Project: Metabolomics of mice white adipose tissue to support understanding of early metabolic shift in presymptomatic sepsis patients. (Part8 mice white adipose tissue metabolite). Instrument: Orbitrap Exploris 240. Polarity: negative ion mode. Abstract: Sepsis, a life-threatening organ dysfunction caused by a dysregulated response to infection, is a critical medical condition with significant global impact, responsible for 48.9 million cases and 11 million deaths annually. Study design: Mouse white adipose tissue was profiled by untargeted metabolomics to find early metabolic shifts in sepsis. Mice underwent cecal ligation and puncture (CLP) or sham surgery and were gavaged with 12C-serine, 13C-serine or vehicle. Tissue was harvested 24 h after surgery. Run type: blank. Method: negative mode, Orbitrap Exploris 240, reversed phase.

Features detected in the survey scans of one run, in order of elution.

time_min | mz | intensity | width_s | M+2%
14.52 | 147.939 | 3.6e4 | 28 | -
14.52 | 327.906 | 3.3e4 | 5 | -
14.52 | 178.949 | 2.7e4 | 13 | -
14.53 | 308.864 | 4.8e4 | 33 | -
14.53 | 86.947 | 3.3e4 | 6 | -
14.54 | 219.951 | 1.2e5 | 24 | -
14.54 | 89.941 | 3.7e4 | 16 | -
14.54 | 403.849 | 3.4e4 | 20 | -
14.54 | 146.884 | 3.2e4 | 11 | -
14.54 | 167.923 | 2.7e4 | 7 | -
14.54 | 533.808 | 2.6e4 | 5 | -
14.55 | 417.849 | 3.7e4 | 29 | -
14.55 | 452.923 | 3.4e4 | 7 | -
14.55 | 388.890 | 3.4e4 | 4 | -
14.55 | 305.910 | 2.8e4 | 6 | -
14.55 | 602.766 | 2.5e4 | 5 | -
14.56 | 236.879 | 3.5e4 | 5 | -
14.56 | 527.808 | 2.6e4 | 3 | -
14.57 | 164.836 | 3.9e4 | 47 | -
14.57 | 256.921 | 3.5e4 | 26 | -
14.57 | 141.936 | 3.5e4 | 32 | -
14.57 | 404.954 | 3.0e4 | 9 | -
14.57 | 466.796 | 2.6e4 | 6 | -
14.57 | 641.777 | 2.6e4 | 9 | -
14.58 | 302.874 | 4.5e4 | 46 | -
14.58 | 474.781 | 3.6e4 | 13 | -
14.58 | 437.813 | 3.0e4 | 5 | -
14.58 | 199.894 | 2.8e4 | 7 | -
14.60 | 142.929 | 4.0e4 | 11 | -
14.60 | 312.836 | 3.8e4 | 5 | -
14.60 | 114.949 | 3.7e4 | 14 | -
14.60 | 216.870 | 3.7e4 | 25 | -
14.60 | 679.705 | 3.5e4 | 9 | -
14.60 | 306.924 | 3.4e4 | 10 | -
14.60 | 344.864 | 2.9e4 | 7 | -
14.60 | 173.876 | 2.7e4 | 9 | -
14.61 | 214.880 | 3.2e4 | 12 | -
14.62 | 450.843 | 3.6e4 | 4 | -
14.62 | 333.864 | 2.6e4 | 8 | -
14.63 | 517.779 | 3.8e4 | 21 | -
14.63 | 284.878 | 3.6e4 | 18 | -
14.63 | 522.776 | 3.1e4 | 13 | -
14.63 | 136.892 | 2.9e4 | 5 | -
14.63 | 482.811 | 2.6e4 | 18 | -
14.64 | 246.908 | 3.7e4 | 17 | -
14.64 | 218.868 | 3.2e4 | 9 | -
14.64 | 172.894 | 3.2e4 | 11 | -
14.64 | 319.890 | 3.0e4 | 4 | -
14.65 | 394.817 | 3.2e4 | 17 | -
14.65 | 187.098 | 2.7e4 | 5 | -
14.66 | 579.813 | 3.3e4 | 9 | -
14.66 | 204.897 | 3.1e4 | 13 | -
14.67 | 321.872 | 3.1e4 | 11 | -
14.67 | 350.858 | 2.9e4 | 14 | -
14.68 | 325.907 | 4.1e4 | 24 | -
14.68 | 176.949 | 3.2e4 | 19 | -
14.68 | 209.928 | 2.6e4 | 8 | -
14.68 | 740.767 | 2.5e4 | 4 | -
14.69 | 539.826 | 4.3e4 | 14 | -
14.69 | 398.887 | 3.7e4 | 7 | -
14.69 | 367.877 | 3.2e4 | 7 | -
14.70 | 462.878 | 6.5e4 | 5 | -
14.70 | 451.808 | 3.2e4 | 16 | -
14.72 | 493.820 | 3.2e4 | 7 | -
14.72 | 178.904 | 3.1e4 | 6 | -
14.72 | 335.881 | 2.9e4 | 6 | -
14.72 | 117.000 | 2.9e4 | 20 | -
14.72 | 167.924 | 2.6e4 | 3 | -
14.72 | 261.881 | 2.5e4 | 5 | -
14.73 | 284.878 | 3.3e4 | 7 | -
14.73 | 187.097 | 2.7e4 | 5 | -
14.74 | 204.974 | 3.3e4 | 8 | -
14.74 | 135.895 | 2.7e4 | 5 | -
14.75 | 162.934 | 3.4e4 | 11 | -
14.75 | 474.781 | 3.1e4 | 8 | -
14.75 | 134.875 | 3.0e4 | 5 | -
14.75 | 238.859 | 3.0e4 | 14 | -
14.75 | 306.908 | 2.8e4 | 10 | -
14.75 | 172.893 | 2.8e4 | 5 | -
14.76 | 450.843 | 3.2e4 | 3 | -
14.76 | 617.767 | 3.2e4 | 7 | -
14.76 | 507.875 | 2.9e4 | 7 | -
14.77 | 860.678 | 4.9e4 | 9 | -
14.77 | 488.779 | 4.5e4 | 9 | -
14.77 | 235.827 | 4.1e4 | 7 | -
14.77 | 171.947 | 4.1e4 | 8 | -
14.77 | 165.894 | 3.8e4 | 5 | -
14.77 | 136.892 | 3.5e4 | 4 | -
14.77 | 199.851 | 3.4e4 | 8 | -
14.77 | 159.947 | 3.1e4 | 4 | -
14.77 | 437.814 | 3.1e4 | 13 | -
14.77 | 451.808 | 2.9e4 | 4 | -
14.77 | 119.033 | 2.6e4 | 4 | -
14.77 | 130.939 | 2.5e4 | 9 | -
14.78 | 244.884 | 4.0e4 | 19 | -
14.78 | 306.859 | 3.2e4 | 3 | -
14.78 | 320.833 | 3.1e4 | 11 | -
14.78 | 556.720 | 2.6e4 | 6 | -
14.79 | 483.792 | 3.0e4 | 6 | -
14.79 | 187.873 | 2.9e4 | 8 | -
